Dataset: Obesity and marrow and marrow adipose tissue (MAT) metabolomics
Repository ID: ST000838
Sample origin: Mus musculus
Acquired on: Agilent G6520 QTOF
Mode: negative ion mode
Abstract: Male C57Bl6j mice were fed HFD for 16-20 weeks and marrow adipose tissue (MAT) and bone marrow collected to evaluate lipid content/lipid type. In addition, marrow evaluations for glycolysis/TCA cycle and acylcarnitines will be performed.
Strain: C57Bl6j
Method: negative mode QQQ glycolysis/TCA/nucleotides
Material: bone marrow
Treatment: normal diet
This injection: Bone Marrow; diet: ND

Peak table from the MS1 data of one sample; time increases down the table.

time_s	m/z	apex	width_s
476	210.040	1.3e3	10
476	508.778	1.3e3	26
476	404.890	1.2e3	31
476	722.702	1.2e3	10
476	900.631	1.0e3	14
477	622.756	2.0e3	9
477	894.645	1.6e3	20
477	508.855	1.6e3	21
477	892.663	1.4e3	8
477	998.606	1.3e3	6
477	494.822	1.2e3	10
477	950.607	1.2e3	14
477	932.636	1.1e3	8
477	461.252	1.0e3	24
477	444.820	1.0e3	11
477	526.905	1.0e3	5
478	550.785	1.1e3	7
479	816.708	1.8e3	8
479	550.863	1.6e3	6
479	508.773	1.5e3	9
479	656.800	1.3e3	6
479	590.942	1.2e3	11
479	600.782	1.2e3	14
479	982.624	1.2e3	13
479	446.896	1.1e3	12
479	988.646	1.1e3	7
480	788.682	1.5e3	14
480	652.793	1.4e3	11
480	574.821	1.2e3	7
480	752.833	1.0e3	7
481	484.977	1.3e3	18
481	940.661	1.2e3	11
481	770.718	1.2e3	9
481	865.660	1.0e3	19
481	1024.603	1.0e3	7
482	280.978	2.6e3	114
482	444.901	1.6e3	97
482	628.833	1.3e3	9
483	354.865	1.5e3	24
483	1038.606	1.2e3	10
484	728.728	2.5e3	11
484	1154.557	1.5e3	10
484	1028.625	1.3e3	9
484	1086.599	1.1e3	8
484	1096.583	1.1e3	7
485	484.897	1.8e3	27
485	114.057	1.5e3	76
485	238.967	1.4e3	13
485	948.631	1.1e3	9
485	1156.531	1.0e3	17
486	181.967	2.3e3	4
486	624.758	1.6e3	14
486	952.615	1.5e3	36
486	828.675	1.4e3	25
486	532.821	1.4e3	8
486	1104.571	1.3e3	13
486	940.646	1.0e3	14
487	550.949	2.4e3	61
487	662.905	1.1e3	12
487	1040.609	1.1e3	49
488	320.974	4.6e3	115
488	468.862	2.2e3	96
488	874.677	1.9e3	17
488	526.904	1.2e3	37
488	812.706	1.1e3	15
488	404.971	1.0e3	38
488	306.029	1.0e3	10
489	778.708	1.5e3	18
490	580.907	1.5e3	10
490	918.664	1.2e3	19
491	444.984	1.5e3	75
491	786.709	1.2e3	6
492	492.907	4.4e3	115
492	776.736	1.7e3	17
492	322.970	1.7e3	96
492	550.867	1.6e3	8
492	788.689	1.6e3	30
492	704.808	1.4e3	15
492	411.992	1.4e3	85
492	982.641	1.3e3	28
492	550.785	1.1e3	8
492	1086.593	1.1e3	8
492	566.897	1.1e3	17
492	1058.574	1.1e3	19
492	759.691	1.1e3	7
493	282.895	2.2e3	207
493	580.902	1.7e3	7
493	870.659	1.2e3	31
493	878.670	1.2e3	7
493	534.816	1.2e3	20
493	869.655	1.1e3	9
493	734.795	1.1e3	22
493	752.833	1.0e3	9
493	772.715	1.0e3	14
494	426.937	4.2e3	117
494	598.955	3.2e3	82
494	550.848	1.5e3	9
494	670.837	1.4e3	19
494	510.935	1.4e3	97
494	1028.624	1.4e3	7
494	576.904	1.2e3	25
494	369.983	1.2e3	18
494	656.992	1.1e3	42
494	932.664	1.1e3	9
494	1001.610	1.1e3	15
494	984.639	1.1e3	11
494	1042.603	1.0e3	21
495	364.898	1.7e3	26
495	770.720	1.4e3	15
495	712.748	1.4e3	26
495	484.977	1.4e3	33
495	680.956	1.2e3	31
495	754.749	1.1e3	16
495	936.639	1.1e3	24
495	1082.590	1.1e3	14
495	1130.585	1.0e3	37
496	509.021	2.7e3	36
496	238.968	1.5e3	52
496	1050.593	1.2e3	26
496	840.720	1.1e3	10
496	616.784	1.1e3	18
497	468.946	3.7e3	107
497	362.982	3.1e3	105
497	402.977	2.5e3	90
497	484.890	1.6e3	9
497	486.891	1.3e3	34
497	722.717	1.3e3	7
497	934.659	1.1e3	6
497	852.708	1.1e3	25
497	306.027	1.1e3	23
498	574.992	3.1e3	92
498	469.027	2.7e3	68
498	614.986	1.8e3	56
499	532.984	5.1e3	99
499	198.974	2.2e3	34
499	428.933	1.7e3	120
499	682.717	1.4e3	8
499	180.068	1.4e3	35
499	728.875	1.3e3	23
499	662.906	1.2e3	28
499	946.689	1.2e3	6
499	451.981	1.2e3	11
499	1088.585	1.1e3	25
499	648.799	1.1e3	18
500	508.940	3.5e3	111
500	556.860	1.9e3	31
500	590.936	1.4e3	8
500	812.689	1.4e3	7
500	1156.550	1.2e3	27
500	1002.620	1.1e3	4
501	942.656	1.5e3	15
501	686.787	1.4e3	18
501	932.651	1.3e3	9
501	1058.588	1.2e3	26
501	1024.625	1.1e3	31
501	806.704	1.0e3	5
502	142.022	5.1e3	136
502	894.657	1.6e3	18
502	249.038	1.6e3	10
502	846.642	1.2e3	8
503	574.908	2.6e3	91
503	346.931	2.1e3	49
503	470.943	1.6e3	71
503	551.026	1.4e3	40
503	656.906	1.3e3	12
503	346.020	1.2e3	102
503	878.676	1.1e3	7
504	598.850	2.3e3	10
504	388.942	2.2e3	112
504	494.904	1.6e3	113
504	686.869	1.3e3	11
504	1070.633	1.3e3	23
504	238.972	1.2e3	10
504	534.897	1.2e3	8
504	1164.542	1.1e3	50
504	672.765	1.0e3	12
504	640.810	1.0e3	8
504	859.684	1.0e3	25
505	638.947	1.4e3	35
505	614.901	1.3e3	47
505	1134.597	1.3e3	27
505	562.805	1.2e3	34
505	898.695	1.1e3	19
505	1153.576	1.0e3	27
505	1158.553	1.0e3	52
506	427.019	4.8e3	106
506	532.901	2.4e3	68
506	622.805	2.4e3	10
506	598.868	2.1e3	64
506	508.855	1.5e3	45
506	924.659	1.2e3	21
506	1042.614	1.2e3	19
506	241.218	1.2e3	26
506	1038.605	1.1e3	9
506	786.710	1.1e3	10
506	850.714	1.1e3	23
506	1052.593	1.1e3	37
506	648.807	1.0e3	13
507	306.938	2.8e3	126
507	112.052	2.3e3	145
507	728.868	1.2e3	13
507	576.909	1.2e3	11
507	946.672	1.1e3	8
507	865.674	1.1e3	22
508	622.912	2.1e3	86
508	248.897	1.4e3	70
508	562.813	1.3e3	14
508	1001.605	1.2e3	19
508	1049.600	1.2e3	24
508	1064.625	1.1e3	30
508	844.667	1.0e3	9
509	598.791	1.8e3	66
509	720.728	1.6e3	29
509	830.686	1.3e3	26
510	882.702	2.2e3	13
510	876.680	1.6e3	41
510	662.816	1.4e3	14
510	1022.646	1.2e3	12
510	916.670	1.2e3	20
511	540.831	3.3e3	107
511	922.675	1.9e3	43
511	970.656	1.4e3	26
511	534.891	1.2e3	25
511	782.698	1.2e3	8
511	947.632	1.0e3	21
512	834.689	2.6e3	139
512	1106.577	1.7e3	100
512	606.793	1.3e3	10
512	936.651	1.1e3	22
512	846.660	1.0e3	10
512	1020.611	1.0e3	21
513	450.897	4.1e3	134
513	522.867	2.4e3	84
513	1154.567	2.3e3	77
513	752.757	2.3e3	54
513	652.796	2.2e3	82
513	858.724	2.2e3	45
513	646.873	2.0e3	81
513	788.681	1.5e3	12
513	664.746	1.4e3	40
513	1104.588	1.4e3	67
513	1194.563	1.2e3	46
513	990.642	1.2e3	24
513	854.687	1.1e3	26
513	476.860	1.1e3	64
513	994.622	1.1e3	25
513	1088.595	1.1e3	57
513	682.738	1.1e3	7
513	995.611	1.0e3	15
514	1000.607	2.1e3	132
514	1028.639	2.1e3	80
514	768.716	1.9e3	7
514	860.687	1.7e3	10
514	840.740	1.6e3	12
514	810.710	1.4e3	6
515	458.911	4.8e3	93
515	556.945	3.2e3	87
515	588.837	2.5e3	100
515	758.748	2.3e3	66
515	818.709	1.7e3	29
515	988.661	1.5e3	23
515	828.674	1.5e3	12
515	574.822	1.4e3	10
515	826.698	1.4e3	23
515	562.807	1.3e3	53
515	590.946	1.1e3	12
515	451.984	1.0e3	23
516	546.829	3.0e3	136
516	728.726	2.9e3	99
516	604.787	2.8e3	100
516	474.861	2.8e3	165
516	670.761	2.5e3	59
516	778.713	1.8e3	60
516	770.714	1.7e3	32
516	982.641	1.6e3	23
516	734.796	1.4e3	59
516	924.668	1.2e3	32
516	1038.629	1.2e3	14
516	934.650	1.1e3	5
516	514.800	1.1e3	37
516	1156.556	1.0e3	23
517	474.942	5.6e3	101
517	710.756	3.9e3	142
517	718.763	3.3e3	66
517	239.117	2.9e3	58
517	998.613	2.0e3	129
517	768.724	1.9e3	15
517	894.647	1.7e3	28
517	227.203	1.6e3	62
517	792.758	1.5e3	34
517	966.650	1.2e3	20
517	1072.610	1.1e3	29
517	668.770	1.1e3	14
517	1062.611	1.0e3	24
517	794.743	1.0e3	8
517	1136.586	1.0e3	16
518	1048.607	2.5e3	89
518	412.901	2.0e3	141
518	752.759	1.9e3	47
518	1134.604	1.7e3	31
518	918.653	1.3e3	16
518	1178.565	1.2e3	36
518	1022.631	1.2e3	41
518	369.982	1.2e3	48
518	1002.613	1.1e3	19
518	846.647	1.1e3	5
518	672.756	1.1e3	9
518	1047.612	1.1e3	37
518	865.655	1.1e3	7
518	807.688	1.1e3	23
518	1130.575	1.0e3	8
519	540.912	3.3e3	100
519	930.688	3.0e3	64
519	628.833	2.1e3	54
519	604.863	1.9e3	100
519	436.866	1.6e3	153
519	460.832	1.5e3	38
519	946.692	1.4e3	20
519	802.707	1.3e3	14
519	1070.637	1.2e3	10
519	404.810	1.1e3	19
519	941.652	1.0e3	12
520	416.902	3.5e3	99
520	622.827	2.4e3	31
520	864.710	2.2e3	38
520	622.755	2.1e3	22
520	580.903	1.9e3	61
520	810.725	1.4e3	6
520	898.716	1.1e3	10
520	787.681	1.1e3	55
520	984.640	1.1e3	25
520	896.657	1.0e3	15
520	944.640	1.0e3	17
521	922.675	1.7e3	26
521	500.821	1.3e3	107
521	694.800	1.3e3	69
521	772.715	1.2e3	20
521	811.686	1.1e3	44
521	970.665	1.1e3	8
521	752.836	1.1e3	17
521	890.660	1.1e3	15
521	838.683	1.0e3	11
522	344.934	5.4e3	134
522	99.007	4.4e3	106
522	824.726	4.0e3	66
522	506.836	3.4e3	73
522	482.874	3.1e3	92
522	662.764	2.2e3	6
522	580.824	1.9e3	98
522	884.675	1.7e3	69
522	940.654	1.6e3	99
522	244.965	1.6e3	58
522	624.756	1.6e3	29
522	566.791	1.5e3	61
522	640.788	1.2e3	13
522	832.686	1.1e3	19
522	835.692	1.0e3	13
523	816.717	3.2e3	96
523	370.894	1.7e3	105
523	818.704	1.6e3	12
523	990.636	1.3e3	26
523	964.678	1.3e3	27
523	1036.635	1.2e3	46
523	662.904	1.1e3	38
523	534.896	1.1e3	38
523	883.672	1.1e3	14
524	776.729	2.7e3	91
524	646.796	2.6e3	86
524	1152.578	2.4e3	80
524	836.678	2.3e3	137
524	556.858	1.8e3	37
524	346.929	1.6e3	9
524	1058.588	1.3e3	12
524	1192.570	1.2e3	54
524	852.703	1.0e3	17
525	410.905	4.8e3	141
525	516.865	3.6e3	141
525	1046.614	3.0e3	85
525	864.708	2.0e3	35
525	892.658	1.4e3	11
525	908.676	1.3e3	16
525	782.702	1.1e3	19
525	1050.602	1.1e3	12
525	1014.636	1.0e3	30
525	1148.578	1.0e3	9
526	612.800	4.8e3	90
526	498.902	3.0e3	100
526	564.872	2.6e3	93
526	942.647	1.8e3	47
526	534.820	1.3e3	56
526	729.717	1.3e3	27
526	538.844	1.2e3	44
526	1030.637	1.2e3	10
526	835.681	1.1e3	21
526	680.781	1.1e3	10
526	950.628	1.0e3	17
526	822.697	1.0e3	15
527	1018.619	1.1e3	20
527	895.646	1.1e3	7
527	287.978	1.1e3	28
